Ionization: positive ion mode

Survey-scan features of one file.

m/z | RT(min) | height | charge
100.402 | 12.79 | 7.4e0 | -
110.979 | 12.79 | 7.1e0 | -
185.921 | 12.80 | 1.9e1 | -
244.889 | 12.84 | 2.5e1 | -
291.890 | 12.84 | 2.1e1 | -
187.926 | 12.84 | 1.9e1 | -
174.959 | 12.84 | 1.0e1 | -
118.961 | 12.86 | 1.1e1 | -
183.922 | 12.86 | 1.0e1 | -
124.962 | 12.86 | 1.0e1 | -
284.915 | 12.87 | 2.3e1 | -
103.962 | 12.87 | 1.4e1 | -
100.386 | 12.87 | 7.1e0 | -
188.978 | 12.89 | 6.9e0 | -
109.968 | 12.91 | 1.5e1 | -
248.864 | 12.91 | 1.1e1 | -
556.442 | 12.91 | 7.1e0 | -
153.126 | 12.92 | 1.6e1 | -
274.887 | 12.92 | 9.1e0 | -
155.972 | 12.92 | 8.1e0 | -
154.969 | 12.94 | 2.5e1 | -
159.970 | 12.97 | 9.1e0 | -
103.966 | 12.97 | 8.4e0 | -
410.346 | 12.97 | 7.1e0 | -
281.051 | 12.99 | 1.5e1 | -
484.387 | 12.99 | 8.1e0 | -
306.891 | 12.99 | 8.1e0 | -
165.983 | 12.99 | 6.1e0 | -
391.279 | 13.01 | 1.8e1 | -
213.885 | 13.01 | 8.1e0 | -
133.926 | 13.01 | 6.1e0 | -
184.926 | 13.04 | 1.6e1 | -
391.802 | 13.04 | 1.0e1 | -
100.082 | 13.06 | 1.2e1 | -
149.932 | 13.06 | 1.2e1 | -
144.960 | 13.06 | 1.1e1 | -
247.876 | 13.06 | 1.0e1 | -
572.429 | 13.08 | 4.1e0 | -
634.452 | 13.09 | 2.1e1 | -
108.965 | 13.09 | 1.1e1 | -
110.019 | 13.09 | 1.1e1 | -
125.971 | 13.09 | 9.2e0 | -
137.966 | 13.11 | 2.6e1 | -
112.518 | 13.11 | 2.0e1 | -
113.012 | 13.11 | 1.8e1 | -
590.425 | 13.11 | 1.2e1 | -
248.869 | 13.11 | 1.0e1 | -
119.958 | 13.13 | 2.3e1 | -
246.881 | 13.13 | 8.3e0 | -
126.967 | 13.13 | 8.1e0 | -
295.895 | 13.14 | 9.1e0 | -
116.972 | 13.16 | 8.1e0 | -
223.986 | 13.18 | 2.3e1 | -
284.907 | 13.18 | 2.3e1 | -
100.265 | 13.18 | 1.0e1 | -
259.903 | 13.18 | 5.1e0 | -
272.889 | 13.20 | 1.2e1 | -
283.261 | 13.20 | 1.1e1 | -
118.963 | 13.21 | 1.7e1 | -
183.962 | 13.21 | 1.2e1 | -
100.060 | 13.21 | 1.0e1 | -
502.372 | 13.21 | 1.0e1 | -
570.464 | 13.21 | 9.1e0 | -
183.967 | 13.23 | 1.1e1 | -
291.887 | 13.25 | 2.1e1 | -
183.923 | 13.25 | 8.1e0 | -
128.951 | 13.25 | 5.1e0 | -
187.928 | 13.26 | 1.7e1 | -
184.926 | 13.26 | 1.5e1 | -
101.102 | 13.26 | 1.2e1 | -
254.854 | 13.26 | 1.1e1 | -
366.370 | 13.26 | 1.0e1 | -
181.927 | 13.26 | 1.0e1 | -
124.962 | 13.26 | 9.7e0 | -
159.966 | 13.26 | 8.1e0 | -
126.964 | 13.26 | 6.1e0 | -
149.024 | 13.28 | 1.5e1 | -
102.009 | 13.28 | 1.2e1 | -
147.934 | 13.30 | 2.5e1 | -
282.280 | 13.30 | 1.2e1 | -
128.030 | 13.30 | 1.1e1 | -
528.403 | 13.30 | 8.1e0 | -
746.550 | 13.31 | 1.4e1 | -
108.966 | 13.31 | 1.1e1 | -
186.924 | 13.31 | 1.1e1 | -
100.931 | 13.31 | 1.1e1 | -
135.971 | 13.33 | 2.6e1 | -
158.964 | 13.35 | 2.3e1 | -
153.958 | 13.35 | 1.1e1 | -
106.907 | 13.37 | 1.1e1 | -
392.289 | 13.37 | 6.1e0 | -
155.968 | 13.37 | 5.1e0 | -
250.861 | 13.38 | 2.0e1 | -
103.962 | 13.38 | 1.5e1 | -
487.294 | 13.38 | 1.2e1 | -
102.127 | 13.38 | 1.0e1 | -
313.909 | 13.40 | 1.3e1 | -
185.922 | 13.40 | 8.1e0 | -
284.909 | 13.42 | 2.0e1 | -
702.516 | 13.43 | 1.4e1 | -
